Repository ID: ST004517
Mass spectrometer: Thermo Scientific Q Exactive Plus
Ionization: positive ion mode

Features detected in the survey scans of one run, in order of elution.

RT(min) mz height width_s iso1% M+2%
0.90 175.002 7.0e5 5 - -
0.90 334.197 6.5e5 5 - -
0.90 159.028 5.3e5 5 - -
0.91 173.078 3.2e6 5 - -
0.91 151.096 2.2e6 6 - -
0.91 353.192 2.0e6 4 - -
0.91 245.063 1.5e6 5 - -
0.91 282.191 1.4e6 2 - -
0.91 288.192 1.3e6 5 - -
0.91 295.129 1.2e6 7 - -
0.91 267.134 1.1e6 6 - -
0.91 304.187 1.1e6 7 - -
0.91 188.055 8.9e5 5 - -
0.91 336.176 8.3e5 4 - -
0.91 227.053 7.6e5 4 - -
0.91 168.123 6.6e5 5 - -
0.91 226.011 5.7e5 2 - -
0.91 243.027 5.4e5 3 - -
0.91 170.045 5.1e5 5 - -
0.92 187.058 3.2e6 5 - -
0.92 247.111 2.9e6 6 11 -
0.92 281.149 1.6e6 7 25 -
0.92 203.032 1.1e6 5 - -
0.92 264.144 8.9e5 7 - -
0.92 360.213 8.1e5 6 - -
0.92 261.098 7.5e5 5 - -
0.92 296.170 6.4e5 3 - -
0.92 125.043 6.4e5 6 - -
0.92 332.218 6.2e5 5 - -
0.92 352.063 5.3e5 6 - -
0.92 449.223 5.3e5 6 - -
0.94 127.050 3.0e6 6 - -
0.94 249.127 1.2e6 7 - -
0.94 165.076 5.1e5 5 - -
0.96 101.023 3.1e6 5 - -
0.96 231.084 6.6e5 6 - -
0.96 223.108 6.2e5 8 - -
0.96 217.105 6.1e5 4 - -
0.98 213.980 6.8e5 7 - -
0.99 191.091 5.8e5 8 - -
1.04 98.512 2.6e6 13 - -
1.04 113.964 1.5e6 17 - -
1.04 182.029 9.6e5 13 - -
1.15 172.977 6.4e5 16 - -
1.24 131.118 1.6e6 4 - -
1.24 141.959 8.4e5 22 - -
1.26 205.082 3.5e6 3 - -
1.26 236.149 1.2e6 3 - -
1.26 106.050 1.2e6 3 - -
1.26 322.161 9.5e5 2 - -
1.26 192.033 8.1e5 3 - -
1.26 232.129 6.8e5 4 - -
1.26 222.112 6.4e5 4 - -
1.26 177.087 5.7e5 3 - -
1.26 300.129 5.3e5 4 - -
1.26 320.109 5.2e5 3 - -
1.27 230.114 4.6e6 3 - -
1.27 175.108 4.4e6 3 - -
1.27 255.134 4.3e6 4 - -
1.27 230.186 4.3e6 2 - -
1.27 173.092 4.1e6 3 - -
1.27 250.119 3.5e6 2 - -
1.27 102.055 3.3e6 3 - -
1.27 130.086 3.1e6 3 - -
1.27 174.076 3.1e6 3 - -
1.27 215.139 2.9e6 3 - -
1.27 168.113 2.8e6 2 - -
1.27 176.055 2.6e6 3 - -
1.27 188.092 2.5e6 3 - -
1.27 195.123 2.4e6 33 - -
1.27 123.055 2.2e6 3 - -
1.27 318.166 2.2e6 2 - -
1.27 112.050 2.2e6 4 - -
1.27 304.150 2.1e6 3 - -
1.27 226.119 2.1e6 2 - -
1.27 157.061 1.9e6 4 - -
1.27 256.129 1.9e6 2 - -
1.27 208.064 1.9e6 2 - -
1.27 290.135 1.9e6 2 - -
1.27 128.107 1.8e6 3 - -
1.27 320.145 1.8e6 2 - -
1.27 84.045 1.8e6 4 - -
1.27 120.011 1.8e6 2 - -
1.27 181.126 1.7e6 2 - -
1.27 159.113 1.7e6 4 - -
1.27 138.043 1.6e6 2 - -
1.27 147.113 1.6e6 3 - -
1.27 334.161 1.6e6 2 - -
1.27 245.077 1.6e6 2 - -
1.27 122.024 1.5e6 2 - -
1.27 208.082 1.4e6 3 - -
1.27 275.124 1.3e6 2 - -
1.27 105.068 1.3e6 3 - -
1.27 178.600 1.3e6 2 - -
1.27 246.181 1.3e6 2 - -
1.27 263.106 1.3e6 2 - -
1.27 298.097 1.2e6 2 - -
1.27 97.028 1.2e6 3 - -
1.27 85.029 1.2e6 3 - -
1.27 317.218 1.1e6 2 - -
1.27 206.102 1.1e6 3 - -
1.27 231.134 1.1e6 2 - -
1.27 246.109 1.1e6 3 - -
1.27 236.113 1.1e6 3 - -
1.27 186.118 1.1e6 2 - -
1.27 239.052 1.1e6 2 - -
1.27 254.125 1.1e6 4 - -
1.27 499.203 1.1e6 2 - -
1.27 163.058 1.1e6 3 - -
1.27 288.155 1.1e6 2 - -
1.27 323.146 1.1e6 2 - -
1.27 129.055 1.0e6 3 - -
1.27 288.119 1.0e6 2 - -
1.27 174.113 1.0e6 2 - -
1.27 163.595 1.0e6 2 - -
1.27 289.139 9.8e5 2 - -
1.27 346.055 9.7e5 2 - -
1.27 240.087 9.5e5 2 - -
1.27 134.045 9.5e5 3 - -
1.27 384.188 9.5e5 2 - -
1.27 356.193 9.4e5 2 - -
1.27 216.627 9.4e5 2 - -
1.27 218.102 9.2e5 4 - -
1.27 303.119 9.2e5 2 - -
1.27 220.118 9.2e5 3 - -
1.27 416.177 9.0e5 2 - -
1.27 158.045 9.0e5 3 - -
1.27 310.176 8.9e5 2 - -
1.27 361.172 8.7e5 2 - -
1.27 262.140 8.7e5 2 - -
1.27 375.224 8.6e5 4 - -
1.27 259.129 8.6e5 2 - -
1.27 294.118 8.5e5 2 - -
1.27 263.088 8.2e5 3 - -
1.27 107.070 8.1e5 3 - -
1.27 332.145 8.0e5 2 - -
1.27 306.130 7.7e5 3 - -
1.27 391.182 7.4e5 2 - -
1.27 144.066 7.4e5 4 - -
1.27 103.039 7.3e5 4 - -
1.27 292.150 7.2e5 2 - -
1.27 355.172 7.2e5 2 - -
1.27 256.082 7.1e5 2 - -
1.27 120.066 7.1e5 3 - -
1.27 201.123 6.9e5 4 - -
1.27 238.092 6.9e5 3 - -
1.27 333.176 6.7e5 2 - -
1.27 204.134 6.7e5 3 - -
1.27 301.151 6.5e5 2 - -
1.27 319.141 6.4e5 2 - -
1.27 197.102 6.4e5 3 - -
1.27 160.061 6.4e5 2 - -
1.27 265.092 6.3e5 3 - -
1.27 374.240 6.1e5 2 - -
1.27 95.060 6.0e5 3 - -
1.27 277.103 5.9e5 3 - -
1.27 233.982 5.9e5 2 - -
1.27 194.631 5.9e5 2 - -
1.27 276.119 5.8e5 3 - -
1.27 131.034 5.7e5 4 - -
1.27 305.135 5.7e5 4 - -
1.27 148.097 5.7e5 3 - -
1.27 276.108 5.7e5 2 - -
1.27 201.087 5.6e5 3 - -
1.27 194.048 5.6e5 3 - -
1.27 216.087 5.5e5 2 - -
1.27 119.083 5.5e5 2 - -
1.27 432.172 5.4e5 4 - -
1.27 326.182 5.3e5 2 - -
1.27 324.057 5.1e5 3 - -
1.27 190.107 5.1e5 3 - -
1.29 213.123 4.2e6 10 9 -
1.29 188.116 1.7e6 3 - -
1.29 89.060 1.6e6 46 - -
1.29 283.129 9.0e5 3 - -
1.29 114.055 8.1e5 5 - -
1.29 297.108 5.5e5 2 - -
1.31 190.071 1.3e6 4 - -
1.31 207.080 5.5e5 4 - -
1.31 180.136 5.2e5 5 - -
1.34 260.197 4.3e6 4 10 -
1.34 143.070 2.3e6 4 9 -
1.34 318.120 1.9e6 5 15 -
1.34 107.599 1.0e6 4 - -
1.34 146.129 1.0e6 4 - -
1.34 279.101 6.3e5 5 - -
1.34 97.065 5.8e5 5 - -
1.35 161.081 1.8e6 4 - -
1.35 274.103 1.1e6 7 - -
1.35 303.166 8.7e5 5 - -
1.35 125.060 7.5e5 4 - -
1.36 91.054 3.6e6 5 8 -
1.36 241.155 2.6e6 23 13 -
1.36 95.049 2.1e6 5 - -
1.36 363.155 1.6e6 4 20 -
1.36 223.021 1.4e6 5 - -
1.36 268.104 1.3e6 5 - -
1.36 121.065 1.1e6 6 - -
1.36 103.054 8.3e5 19 9 -
1.36 107.049 7.1e5 9 - -
